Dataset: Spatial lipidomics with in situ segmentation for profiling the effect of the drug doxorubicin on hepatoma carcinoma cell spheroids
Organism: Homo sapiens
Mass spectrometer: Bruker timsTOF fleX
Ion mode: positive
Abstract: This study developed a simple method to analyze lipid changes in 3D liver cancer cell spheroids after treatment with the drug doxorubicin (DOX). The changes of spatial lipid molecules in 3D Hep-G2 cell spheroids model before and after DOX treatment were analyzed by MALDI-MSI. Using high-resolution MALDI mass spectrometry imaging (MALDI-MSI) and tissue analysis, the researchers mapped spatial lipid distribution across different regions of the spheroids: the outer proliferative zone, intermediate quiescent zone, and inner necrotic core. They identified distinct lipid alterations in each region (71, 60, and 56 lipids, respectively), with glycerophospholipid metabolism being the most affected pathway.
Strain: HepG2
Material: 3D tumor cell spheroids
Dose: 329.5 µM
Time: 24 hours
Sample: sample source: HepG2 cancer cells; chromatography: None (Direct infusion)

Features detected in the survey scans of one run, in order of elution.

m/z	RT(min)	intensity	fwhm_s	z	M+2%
497.981	1.24	4.3e3	0	1	14
433.233	1.25	5.4e3	0	-	-
570.918	1.26	1.1e4	0	1	-
357.972	1.26	8.7e3	0	1	76
587.920	1.26	6.3e3	0	1	-
375.983	1.26	5.5e3	0	1	-
497.982	1.26	5.4e3	0	1	-
365.012	1.26	9.3e3	1	-	-
347.003	1.26	5.6e3	1	-	-
433.234	1.27	4.6e3	0	1	-
362.973	1.27	2.2e4	0	-	-
344.965	1.27	2.1e4	0	-	-
570.918	1.27	7.7e3	0	1	-
250.915	1.27	4.1e3	1	-	-
365.013	1.27	1.1e4	0	-	-
347.003	1.27	6.9e3	0	-	-
210.988	1.27	4.6e3	0	-	-
192.977	1.27	4.0e3	0	-	-
247.085	1.27	4.5e3	1	1	-
357.973	1.28	9.1e3	2	-	-
375.983	1.28	5.4e3	1	-	-
497.982	1.28	3.9e3	1	1	-
359.972	1.28	5.0e3	1	-	-
570.918	1.28	1.0e4	1	1	9
363.976	1.28	5.6e3	1	-	-
587.920	1.28	5.1e3	1	1	-
365.013	1.28	9.0e3	0	1	-
347.002	1.28	5.8e3	0	1	-
570.918	1.29	6.6e3	0	1	-
587.920	1.29	4.4e3	0	1	-
365.013	1.30	2.1e4	0	1	-
347.003	1.30	1.5e4	0	-	-
192.978	1.30	8.0e3	0	-	-
210.988	1.30	7.6e3	0	-	-
364.005	1.30	6.6e3	0	-	-
386.994	1.30	5.4e3	0	-	-
321.023	1.30	4.7e3	0	-	-
501.027	1.30	4.2e3	0	-	-
274.270	1.30	5.8e3	1	-	-
246.806	1.30	7.9e3	1	-	-
364.810	1.30	7.6e3	1	-	-
610.610	1.30	6.4e3	1	-	-
250.916	1.30	5.5e3	0	-	-
245.798	1.30	4.0e3	1	-	-
357.972	1.31	8.7e3	1	1	-
375.983	1.31	4.6e3	1	-	-
345.968	1.31	4.4e3	1	-	-
381.813	1.31	2.2e4	1	-	-
495.707	1.31	1.8e4	1	-	-
360.701	1.31	1.5e4	1	-	-
246.806	1.31	9.4e3	1	-	-
610.610	1.31	7.4e3	1	-	-
386.811	1.31	4.0e3	1	-	-
495.707	1.33	1.5e4	1	-	-
246.806	1.33	9.7e3	1	-	-
364.810	1.33	8.0e3	1	-	-
250.916	1.33	5.9e3	1	-	-
494.715	1.33	5.3e3	1	-	-
610.609	1.33	4.8e3	1	-	-
570.918	1.33	6.8e3	1	-	-
357.972	1.33	5.7e3	1	-	-
359.972	1.33	5.2e3	0	-	-
587.920	1.33	4.2e3	1	-	-
365.013	1.34	5.1e3	1	1	-
359.972	1.34	4.4e3	1	-	-
273.035	1.35	2.0e4	0	1	-
362.973	1.35	1.7e4	0	1	6
344.965	1.35	1.6e4	0	-	-
250.915	1.35	5.6e3	0	-	-
433.233	1.35	4.1e3	1	-	-
357.972	1.35	4.1e3	1	-	-
365.013	1.36	6.5e3	1	-	-
433.233	1.36	4.4e3	0	1	-
357.972	1.37	6.2e3	1	1	66
570.918	1.37	5.9e3	0	-	-
250.916	1.37	5.6e3	0	-	-
383.949	1.37	4.4e3	0	1	-
433.233	1.38	7.5e3	1	-	-
357.973	1.38	1.0e4	1	1	57
570.917	1.38	8.7e3	0	1	9
274.270	1.38	7.0e3	0	1	-
247.085	1.38	5.8e3	0	1	-
375.983	1.38	5.7e3	1	1	11
587.920	1.38	5.5e3	0	1	10
497.981	1.38	4.2e3	1	1	15
723.934	1.38	3.9e3	0	1	13
365.013	1.38	9.2e3	0	-	-
347.003	1.38	6.4e3	0	1	-
245.041	1.38	5.1e3	1	-	-
382.820	1.39	1.9e4	0	-	-
381.813	1.39	1.1e4	0	-	-
433.233	1.39	7.5e3	1	1	-
274.270	1.39	5.1e3	1	-	-
570.918	1.39	1.4e4	0	1	7
357.972	1.39	1.1e4	1	1	55
587.921	1.39	7.5e3	0	1	10
375.983	1.39	6.2e3	1	1	10
497.982	1.39	5.2e3	1	-	-
723.934	1.39	4.3e3	0	1	-
719.939	1.39	3.9e3	1	1	29
247.084	1.39	4.3e3	1	-	-
365.013	1.40	7.5e3	0	-	-
347.002	1.40	5.6e3	0	-	-
344.965	1.40	2.0e4	0	1	-
357.973	1.40	6.9e3	0	-	-
570.918	1.40	5.4e3	0	-	-
375.983	1.40	4.5e3	0	-	-
359.972	1.40	4.0e3	0	-	-
344.965	1.42	2.1e4	0	-	-
362.973	1.42	2.1e4	0	1	6
365.013	1.42	2.0e4	0	1	-
347.003	1.42	1.3e4	0	1	-
198.994	1.42	1.2e4	0	-	-
570.918	1.42	8.2e3	0	1	-
386.995	1.42	8.0e3	0	-	-
210.988	1.42	6.7e3	0	-	-
192.977	1.42	5.7e3	0	-	-
364.006	1.42	5.6e3	0	-	-
406.938	1.42	5.4e3	0	-	-
501.027	1.42	5.3e3	0	-	-
587.921	1.42	5.2e3	0	-	-
357.973	1.42	4.7e3	0	-	-
383.024	1.42	4.5e3	0	-	-
345.995	1.42	4.5e3	0	-	-
321.024	1.42	4.4e3	0	1	-
368.984	1.42	4.4e3	0	-	-
384.956	1.42	4.0e3	0	1	-
273.036	1.42	6.8e3	1	1	-
433.233	1.42	8.3e3	0	1	-
365.013	1.43	5.2e3	0	1	-
344.964	1.43	1.9e4	0	1	-
570.918	1.43	5.8e3	1	1	-
357.972	1.43	5.8e3	1	-	-
365.013	1.45	1.8e4	0	1	-
347.002	1.45	1.1e4	1	1	-
570.918	1.45	9.2e3	1	-	-
364.005	1.45	7.4e3	1	-	-
210.988	1.45	7.3e3	0	-	-
192.977	1.45	6.7e3	0	-	-
345.995	1.45	6.2e3	1	-	-
501.027	1.45	4.2e3	1	1	-
383.024	1.45	4.2e3	1	-	-
321.024	1.45	4.1e3	1	-	-
386.995	1.45	4.0e3	1	-	-
247.084	1.45	4.0e3	1	-	-
375.983	1.45	6.2e3	0	1	-
433.233	1.45	5.9e3	1	-	-
359.972	1.45	5.1e3	1	-	-
357.973	1.45	9.8e3	1	-	-
210.988	1.46	4.2e3	1	-	-
365.013	1.46	7.1e3	0	-	-
347.003	1.46	5.1e3	0	-	-
273.035	1.47	1.7e4	1	1	-
357.972	1.47	9.9e3	0	1	55
570.918	1.47	8.2e3	1	1	-
375.983	1.47	5.7e3	1	-	-
587.920	1.47	4.9e3	1	-	-
247.085	1.47	4.5e3	1	-	-
433.233	1.48	9.1e3	0	1	-
274.270	1.48	4.7e3	0	-	-
382.820	1.48	1.6e4	0	1	-
496.715	1.48	1.2e4	0	1	-
381.813	1.48	9.4e3	0	-	-
495.708	1.48	5.0e3	0	-	-
245.041	1.48	4.2e3	0	-	-
359.972	1.48	6.6e3	1	-	-
570.918	1.48	1.5e4	1	1	8
587.920	1.48	9.4e3	1	1	8
357.973	1.48	8.8e3	1	-	-
723.934	1.48	5.4e3	1	1	13
375.983	1.48	4.7e3	1	-	-
777.852	1.48	4.2e3	1	1	23
569.911	1.48	4.1e3	1	-	-
365.013	1.49	4.0e3	0	-	-
250.915	1.49	5.6e3	0	-	-
383.949	1.50	4.1e3	1	-	-
365.013	1.50	3.9e3	1	-	-
570.918	1.50	9.9e3	1	1	-
357.973	1.50	9.5e3	1	1	71
587.920	1.50	6.5e3	1	1	7
497.981	1.50	5.6e3	0	1	14
375.983	1.50	5.3e3	1	1	12
723.934	1.50	4.0e3	1	-	-
246.806	1.51	9.6e3	0	-	-
364.810	1.51	8.5e3	0	-	-
494.715	1.51	8.2e3	0	-	-
250.915	1.51	5.6e3	0	-	-
274.039	1.51	4.8e3	1	-	-
452.726	1.51	4.5e3	0	-	-
386.812	1.51	4.5e3	0	-	-
380.821	1.51	4.0e3	0	-	-
274.270	1.51	4.7e3	1	1	-
359.972	1.51	6.0e3	1	-	-
570.918	1.51	7.8e3	1	1	-
587.920	1.51	5.1e3	1	1	-
497.981	1.51	4.6e3	1	1	-
433.233	1.52	8.2e3	1	1	-
495.708	1.52	1.7e4	0	-	-
360.701	1.52	1.3e4	0	-	-
246.806	1.52	8.9e3	0	-	-
